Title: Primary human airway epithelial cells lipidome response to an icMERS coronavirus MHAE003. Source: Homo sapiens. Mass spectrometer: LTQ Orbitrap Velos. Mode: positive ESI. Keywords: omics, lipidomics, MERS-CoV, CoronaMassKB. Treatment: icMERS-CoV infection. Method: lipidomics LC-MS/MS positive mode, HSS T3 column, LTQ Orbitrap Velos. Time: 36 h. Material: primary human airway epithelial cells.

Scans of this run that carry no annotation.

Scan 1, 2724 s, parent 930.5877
strong (>30%): 549.6731
medium (5-30%): 709.5969 839.7670 870.7205 912.9530
weak (<5%): 354.1340 604.8418 872.7411 913.9650

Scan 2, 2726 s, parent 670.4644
strong (>30%): 625.6003
medium (5-30%): 413.5012 519.5176 533.5353 607.5750
weak (<5%): 515.5101 517.5867 626.2549

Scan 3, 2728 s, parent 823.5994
strong (>30%): 623.7198
medium (5-30%): 283.3508 284.2802 402.3355 567.5607 705.8104 723.7871
weak (<5%): 422.5124 583.6510

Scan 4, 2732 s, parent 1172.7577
strong (>30%): 605.3721 606.3379 623.4985 918.0602 1010.5488 1031.1509 1113.2922 1115.0620 1155.0792 1158.7466

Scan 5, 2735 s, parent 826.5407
strong (>30%): 184.1836 641.7775 808.9344
medium (5-30%): 600.5655 626.3306 739.8030 754.7119 767.8770 768.8142 784.8894

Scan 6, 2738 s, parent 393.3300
strong (>30%): 123.1050 179.1949 225.2673 267.3053 295.3465 376.4499
medium (5-30%): 127.1548 149.1815 193.2248 295.9725

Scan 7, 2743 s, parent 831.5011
strong (>30%): 283.2056 549.7175 571.7155
medium (5-30%): 589.7935
weak (<5%): 265.2342 814.0078

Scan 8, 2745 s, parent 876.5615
strong (>30%): 791.7662
medium (5-30%): 616.7893 650.6925 691.9196 789.8109 813.9471 818.8165 840.9786 858.8690 860.0398

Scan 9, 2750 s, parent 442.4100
strong (>30%): 442.4147
medium (5-30%): 301.2924 341.3232 342.3260
weak (<5%): 284.2658 285.2692 300.2886 302.2947 340.3201 386.3512

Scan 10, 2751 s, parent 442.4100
strong (>30%): 343.2600
medium (5-30%): 328.3974 366.9103 387.4289 412.6542 425.4266
weak (<5%): 303.2377 372.7138 410.6809 440.3039

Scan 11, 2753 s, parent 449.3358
strong (>30%): 109.1358 123.1243 291.2795 407.6619 430.6732 432.4760 433.4422
medium (5-30%): 375.8229 392.4165 405.6543

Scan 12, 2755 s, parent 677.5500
strong (>30%): 184.0728
medium (5-30%): 185.0764 186.0771
